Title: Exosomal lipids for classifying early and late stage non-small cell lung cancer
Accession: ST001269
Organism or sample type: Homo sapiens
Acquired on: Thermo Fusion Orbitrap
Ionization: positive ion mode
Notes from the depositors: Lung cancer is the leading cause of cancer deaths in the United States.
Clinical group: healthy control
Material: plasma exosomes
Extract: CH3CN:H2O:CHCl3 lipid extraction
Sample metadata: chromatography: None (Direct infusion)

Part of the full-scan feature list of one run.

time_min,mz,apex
4.02,882.760,1.2e6
4.02,930.848,4.7e5
4.02,932.863,2.9e5
4.02,907.851,2.3e5
4.02,910.791,1.3e5
4.02,373.098,1.2e5
4.02,693.120,1.0e5
4.02,817.711,9.1e4
4.02,635.456,8.9e4
4.02,427.226,8.5e4
4.11,702.864,6.1e5
4.11,692.835,1.4e5
4.29,355.070,1.9e5
4.38,885.773,9.8e4
4.38,635.087,9.7e4
4.56,876.570,1.2e5
4.56,918.848,1.2e5
4.65,548.504,1.7e6
4.74,556.860,1.9e5
4.83,930.848,5.5e5
4.83,897.731,5.4e5
4.83,932.864,3.9e5
4.92,901.805,4.8e6
4.92,789.620,3.4e5
4.92,880.832,1.7e5
5.01,195.102,5.1e6
5.01,167.070,2.8e5
5.10,279.232,2.2e6
5.10,583.470,1.8e5
5.10,200.237,1.6e5
5.10,302.196,1.5e5
5.19,851.789,2.6e6
5.19,251.201,3.8e5
5.19,225.148,1.8e5
5.28,927.820,5.5e5
5.28,948.801,4.3e5
5.28,269.175,2.7e5
5.28,333.204,1.6e5
5.28,220.182,1.5e5
5.37,219.174,1.2e7
5.37,338.342,8.1e6
5.37,388.394,6.3e6
5.37,901.805,5.4e6
5.37,680.480,5.4e6
5.37,193.122,5.2e6
5.37,288.290,5.0e6
5.37,846.755,4.1e6
5.37,244.263,4.1e6
5.37,896.770,3.5e6
5.37,432.280,3.3e6
5.37,529.462,2.8e6
5.37,476.307,2.5e6
5.37,663.454,1.9e6
5.37,235.169,1.9e6
5.37,520.333,1.6e6
5.37,316.321,1.6e6
5.37,270.279,1.6e6
5.37,272.295,1.4e6
5.37,550.629,1.4e6
5.37,327.201,1.3e6
5.37,888.801,1.3e6
5.37,286.274,1.1e6
5.37,890.817,1.0e6
5.37,564.359,9.4e5
5.37,785.588,9.3e5
5.37,239.149,9.0e5
5.37,862.786,8.9e5
5.37,764.574,8.8e5
5.37,930.848,8.7e5
5.37,905.757,8.0e5
5.37,316.212,7.2e5
5.37,886.786,7.2e5
5.37,228.269,6.7e5
5.37,371.228,6.6e5
5.37,466.535,6.6e5
5.37,932.864,6.5e5
5.37,560.328,6.2e5
5.37,473.399,5.9e5
5.37,928.833,5.9e5
5.37,283.190,5.9e5
5.37,256.175,5.7e5
5.37,750.559,5.6e5
5.37,480.550,5.5e5
5.37,410.472,5.4e5
5.37,304.285,5.3e5
5.37,283.175,5.1e5
5.37,161.096,5.1e5
5.37,900.813,5.1e5
5.37,604.354,5.1e5
5.37,443.421,5.0e5
5.37,258.279,5.0e5
5.37,906.848,5.0e5
5.37,608.385,4.9e5
5.37,898.734,4.8e5
5.37,472.275,4.6e5
5.37,270.315,4.5e5
5.37,424.488,4.4e5
5.37,855.741,4.4e5
5.37,272.258,4.1e5
5.37,225.112,4.1e5
5.37,958.880,4.1e5
5.37,396.456,4.1e5
5.37,369.384,4.0e5
5.37,536.165,3.9e5
5.37,736.543,3.8e5
5.37,694.496,3.8e5
5.37,608.473,3.7e5
5.37,880.824,3.7e5
5.37,792.606,3.7e5
5.37,648.380,3.5e5
5.37,241.143,3.2e5
5.37,277.180,3.2e5
5.37,950.817,3.2e5
5.37,916.833,3.2e5
5.37,298.347,3.2e5
5.37,268.263,3.0e5
5.37,253.180,3.0e5
5.37,564.447,3.0e5
5.37,271.274,3.0e5
5.37,956.864,3.0e5
5.37,221.117,2.9e5
5.37,869.700,2.8e5
5.37,285.170,2.7e5
5.37,912.801,2.6e5
5.37,207.174,2.6e5
5.37,520.421,2.4e5
5.37,291.195,2.4e5
5.37,368.425,2.4e5
5.37,722.681,2.3e5
5.37,205.159,2.3e5
5.37,411.431,2.3e5
5.37,281.211,2.3e5
5.37,505.425,2.3e5
5.37,652.412,2.3e5
5.37,954.848,2.2e5
5.37,300.290,2.2e5
5.37,871.715,2.2e5
5.37,186.222,2.1e5
5.37,816.708,2.1e5
5.37,518.317,2.1e5
5.37,884.770,2.1e5
5.37,384.223,2.1e5
5.37,303.193,2.0e5
5.37,910.786,1.9e5
5.37,386.238,1.8e5
5.37,343.295,1.8e5
5.37,330.300,1.8e5
5.37,256.263,1.7e5
5.37,904.845,1.7e5
5.37,295.190,1.7e5
5.37,376.298,1.6e5
5.37,867.684,1.6e5
5.37,340.285,1.5e5
5.37,953.836,1.5e5
5.37,352.321,1.5e5
5.46,388.254,3.3e6
5.46,344.228,3.1e6
5.46,221.154,2.7e6
5.46,300.202,1.7e6
5.46,284.331,1.4e6
5.46,895.715,1.2e6
5.46,438.503,1.0e6
5.46,255.159,1.0e6
5.46,249.185,1.0e6
5.46,209.117,9.7e5
5.46,452.519,9.6e5
5.46,578.514,9.5e5
5.46,179.107,7.4e5
5.46,516.302,7.4e5
5.46,277.216,6.2e5
5.46,494.566,5.5e5
5.46,223.133,5.5e5
5.46,522.597,5.2e5
5.46,893.700,5.1e5
5.46,336.326,4.7e5
5.46,239.128,4.3e5
5.46,271.154,4.1e5
5.46,217.159,4.0e5
5.46,299.185,3.7e5
5.46,914.817,3.7e5
5.46,430.389,3.5e5
5.46,921.731,3.5e5
5.46,919.715,3.3e5
5.46,564.499,3.2e5
5.46,180.138,3.1e5
5.46,923.746,3.1e5
5.46,237.148,3.0e5
5.46,332.316,3.0e5
5.46,606.546,3.0e5
5.46,269.138,2.9e5
5.46,251.164,2.8e5
5.46,428.249,2.8e5
5.46,402.358,2.7e5
5.46,236.177,2.7e5
5.46,191.107,2.7e5
5.46,313.201,2.7e5
5.46,265.180,2.5e5
5.46,331.224,2.5e5
5.46,267.159,2.5e5
5.46,253.143,2.5e5
5.46,696.526,2.4e5
5.46,311.222,2.4e5
5.46,267.195,2.3e5
5.46,342.264,2.3e5
5.46,328.248,2.1e5
5.46,237.185,2.1e5
5.46,917.699,2.1e5
5.46,294.206,2.0e5
5.46,203.143,1.9e5
5.46,430.265,1.8e5
5.46,687.548,1.8e5
5.46,281.175,1.8e5
5.46,263.164,1.7e5
5.46,488.872,1.6e5
5.46,195.138,1.6e5
5.46,286.310,1.6e5
5.46,302.269,1.6e5
5.46,354.300,1.5e5
5.46,255.123,1.4e5
5.73,200.062,1.4e3
5.73,206.109,6.9e2
5.73,219.080,4.8e2
5.73,202.068,2.8e2
5.83,205.092,1.1e3
5.83,192.093,1.1e3
5.83,1214.198,1.0e3
5.83,1585.871,5.2e2
5.83,199.054,2.5e2
5.83,229.076,2.4e2
5.93,202.078,6.1e5
5.93,204.084,1.0e4
5.93,214.065,1.2e3
5.93,1214.110,1.2e3
5.93,218.073,6.5e2
5.93,345.347,5.9e2
5.93,951.919,3.6e2
5.93,777.037,2.8e2
5.93,187.033,2.5e2
5.93,619.430,2.4e2
6.03,205.101,1.2e3
6.03,777.056,1.1e3
6.03,959.330,9.3e2
6.03,345.353,5.9e2
6.03,345.350,5.1e2
6.03,345.360,4.7e2
6.03,1585.824,4.7e2
6.03,777.044,4.5e2
6.03,777.051,4.3e2
6.03,201.065,4.1e2
6.12,1214.185,1.3e3
6.22,202.075,8.6e2
6.22,178.078,5.6e2
6.22,201.082,3.3e2
6.32,204.093,7.5e3
6.32,202.108,3.0e2
6.42,203.081,1.1e5
6.42,215.073,1.9e3
6.42,201.968,8.3e2
6.42,345.359,8.3e2
6.42,345.357,4.2e2
6.52,200.062,1.4e3
6.52,190.073,7.5e2
6.52,202.109,5.0e2
6.61,202.078,6.2e5
6.61,216.076,5.2e2
6.61,187.054,2.3e2
6.61,193.097,2.0e2
6.71,202.081,6.9e2
6.71,202.085,4.1e2
6.71,202.083,3.5e2
6.71,190.078,2.7e2
6.71,187.050,2.4e2
6.81,189.070,4.3e3
6.81,202.079,3.5e3
6.81,202.080,1.1e3
6.81,173.449,1.1e3
6.81,619.451,2.7e2
7.19,634.453,1.5e6
7.19,590.426,1.4e6
7.19,678.479,1.4e6
7.19,546.400,1.4e6
7.19,722.505,1.2e6
7.19,502.374,9.7e5
7.19,766.531,7.8e5
7.19,458.348,7.3e5
7.19,810.558,4.6e5
7.19,353.136,4.6e5
7.19,427.378,4.5e5
7.19,444.405,3.1e5
7.19,932.861,2.6e5
7.19,854.584,2.4e5
7.19,419.316,2.4e5
7.19,414.321,2.0e5
7.19,594.161,1.9e5
7.19,458.322,1.4e5
7.19,384.217,1.3e5
7.19,537.535,1.2e5
7.19,574.395,1.1e5
7.19,414.296,1.1e5
7.19,692.495,1.1e5
7.19,449.360,1.1e5
7.19,706.474,1.1e5
7.19,371.147,1.0e5
7.19,635.412,1.0e5
7.19,560.416,1.0e5
7.19,604.442,1.0e5
7.19,736.521,1.0e5
7.19,388.394,9.7e4
7.19,408.308,9.6e4
7.19,648.432,9.6e4
7.19,665.272,9.1e4
7.19,516.353,9.1e4
7.19,679.113,8.4e4
7.19,577.519,8.4e4
7.19,502.586,8.1e4
7.19,683.283,7.2e4
7.19,618.421,7.1e4
7.28,901.805,3.2e6
7.28,846.755,2.6e6
7.28,950.816,1.9e5
7.28,898.610,1.3e5
7.28,836.616,1.1e5
7.28,903.811,1.1e5
7.28,604.406,9.6e4
7.28,910.789,9.4e4
7.28,216.923,8.8e4
7.28,692.458,8.8e4
7.28,679.438,8.3e4
7.28,641.606,7.6e4
7.28,735.573,6.5e4
7.37,436.309,9.9e4
7.37,610.184,8.9e4
7.37,557.368,8.8e4
7.37,502.336,8.4e4
7.37,283.175,7.3e4
7.46,874.786,1.9e7
7.46,903.820,2.8e6
7.46,896.770,2.4e6
7.46,810.601,2.4e6
7.46,647.459,1.6e6
7.46,789.619,2.3e5
7.46,549.507,2.3e5
7.46,765.578,1.4e5
7.46,591.061,1.3e5
7.46,480.335,1.0e5
7.46,759.638,1.0e5
7.46,665.461,9.7e4
7.46,729.591,9.5e4
7.46,808.576,9.4e4
7.46,919.715,9.2e4
7.46,568.876,9.2e4
7.46,1526.389,8.4e4
7.46,850.698,8.0e4
7.46,817.711,7.8e4
7.46,722.475,7.8e4
7.46,796.621,7.7e4
7.55,907.851,1.7e5
7.55,826.777,8.5e4
7.55,689.606,7.5e4
7.55,558.857,6.6e4
7.64,761.588,1.1e6
7.73,808.585,6.2e5
7.73,568.375,9.5e4
7.73,894.703,8.8e4
7.73,576.385,8.7e4
7.73,491.579,8.6e4
7.73,955.852,7.6e4
8.00,568.625,1.2e5
8.09,846.755,2.5e6
8.09,896.770,2.2e6
8.09,888.801,5.6e5
8.09,930.848,5.2e5
8.09,862.786,5.1e5
8.09,932.864,3.5e5
8.09,502.586,1.2e5
8.09,1057.916,1.1e5
8.09,583.470,9.2e4
8.09,790.692,7.9e4
8.18,513.593,1.2e5
8.18,511.328,9.6e4
8.18,538.162,8.7e4
8.18,722.476,7.3e4
8.18,259.282,6.9e4
8.36,590.392,2.4e5
8.36,673.581,7.7e4
8.36,531.408,6.9e4
8.36,302.196,6.1e4
8.45,261.185,7.3e4
8.45,635.879,5.6e4
8.54,896.770,2.1e6
8.54,810.601,2.0e6
8.54,773.588,8.3e4
8.63,934.872,7.6e4
8.63,723.684,7.5e4
8.63,644.625,7.1e4
8.90,282.279,9.8e4
8.99,810.601,1.8e6
8.99,557.368,1.1e5
8.99,676.864,7.7e4
8.99,579.518,7.3e4
